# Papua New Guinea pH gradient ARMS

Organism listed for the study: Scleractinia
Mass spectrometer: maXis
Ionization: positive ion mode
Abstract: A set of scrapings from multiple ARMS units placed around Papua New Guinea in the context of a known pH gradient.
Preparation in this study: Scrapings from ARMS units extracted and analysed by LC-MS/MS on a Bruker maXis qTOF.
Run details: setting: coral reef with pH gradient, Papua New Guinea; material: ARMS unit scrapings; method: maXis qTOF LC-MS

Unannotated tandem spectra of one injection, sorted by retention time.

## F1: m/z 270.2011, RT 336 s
119.0844 = 0.271
133.1054 = 0.180
135.0793 = 0.260
147.1446 = 0.193
161.0985 = 0.260
196.1179 = 0.182
196.1507 = 0.190
197.2013 = 1.000
198.2072 = 0.255
208.1408 = 0.193
209.1505 = 0.684
214.1705 = 0.204
254.1722 = 0.196
265.9893 = 0.182

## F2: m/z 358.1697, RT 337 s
131.0012 = 0.219
147.0304 = 0.733
156.0349 = 1.000
158.9939 = 0.386
196.1059 = 0.216
214.9182 = 0.248
228.0572 = 0.279
277.1367 = 0.408
279.0337 = 0.277
293.0567 = 0.286
311.0696 = 0.335
321.0518 = 0.233
339.1986 = 0.243
358.1659 = 0.422

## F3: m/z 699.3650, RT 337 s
117.0951 = 0.060
147.1182 = 0.064
158.9686 = 0.057
164.0677 = 0.053
358.6536 = 0.056
359.1815 = 0.063
361.1985 = 0.067
379.1831 = 0.054
391.2607 = 0.058
442.1672 = 0.065
537.3058 = 0.087
569.1020 = 0.077
575.1429 = 0.061
699.3595 = 1.000

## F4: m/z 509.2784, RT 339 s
107.9635 = 0.085
138.0269 = 0.086
220.9289 = 0.070
236.9191 = 0.068
249.0545 = 0.085
298.9352 = 0.071
319.1444 = 0.088
357.0678 = 0.068
363.0952 = 0.071
367.1338 = 0.075
383.7924 = 0.071
437.1918 = 0.072
507.3030 = 0.071
509.2735 = 1.000

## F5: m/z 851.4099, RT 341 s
107.9686 = 0.125
165.0932 = 0.158
371.1743 = 0.158
375.9518 = 0.182
379.2584 = 0.122
433.2313 = 0.139
433.2576 = 0.130
437.1917 = 1.000
437.2819 = 0.122
438.1972 = 0.297
439.2727 = 0.144
453.1718 = 0.127
494.1461 = 0.153
701.2101 = 0.132

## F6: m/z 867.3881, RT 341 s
158.9613 = 0.144
225.1158 = 0.119
259.1417 = 0.102
279.1598 = 0.096
289.1739 = 0.098
362.9346 = 0.111
437.2003 = 0.190
439.2151 = 0.113
453.1648 = 1.000
455.1661 = 0.129
652.8967 = 0.094
655.3909 = 0.113
682.3296 = 0.094
865.5134 = 0.104

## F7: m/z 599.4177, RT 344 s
127.0725 = 1.000
165.0923 = 0.320
201.1295 = 0.279
203.1430 = 0.346
209.1332 = 0.288
233.1470 = 0.238
281.2525 = 0.637
365.2403 = 0.250
407.3120 = 0.430
417.2933 = 0.250
501.3490 = 0.253
507.3420 = 0.483
508.3590 = 0.270
533.3795 = 0.459

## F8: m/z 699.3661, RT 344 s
119.0822 = 0.060
147.1188 = 0.097
149.0940 = 0.059
175.1539 = 0.076
185.1353 = 0.093
263.1752 = 0.072
264.9669 = 0.060
288.9218 = 0.090
357.2120 = 0.082
385.0521 = 0.063
536.1337 = 0.064
546.2732 = 0.066
555.0345 = 0.060
699.3569 = 1.000

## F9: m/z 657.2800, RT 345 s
209.0757 = 0.087
240.0968 = 0.073
275.0917 = 0.066
299.1049 = 0.072
309.0388 = 0.064
317.2268 = 0.063
385.1473 = 0.126
386.1425 = 0.078
467.1903 = 0.123
471.1896 = 0.104
553.2329 = 0.125
559.6766 = 0.064
589.2972 = 0.061
657.2737 = 1.000

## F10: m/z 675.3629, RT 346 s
95.0871 = 0.529
243.2064 = 0.520
261.2187 = 1.000
332.9529 = 0.673
335.2519 = 0.692
344.2060 = 0.625
351.2424 = 0.711
358.2308 = 0.702
393.9832 = 0.625
405.8752 = 0.539
422.0186 = 0.539
540.3204 = 0.731
637.0009 = 0.510
673.3987 = 0.539

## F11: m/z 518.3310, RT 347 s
101.0599 = 0.060
104.1055 = 0.274
119.0954 = 0.059
124.9988 = 0.112
184.0730 = 1.000
185.0735 = 0.087
195.1044 = 0.055
201.0028 = 0.063
258.1097 = 0.123
259.1136 = 0.063
363.8918 = 0.055
378.2176 = 0.053
486.2908 = 0.058
500.3174 = 0.060

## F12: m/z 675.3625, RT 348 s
135.0548 = 0.747
189.1322 = 0.644
200.9548 = 1.000
237.1243 = 0.816
244.9693 = 0.644
332.1265 = 0.735
337.1689 = 0.609
353.2457 = 0.770
389.8672 = 0.712
414.1743 = 0.632
497.9551 = 0.793
562.3926 = 0.862
604.2723 = 0.609
611.2197 = 0.644
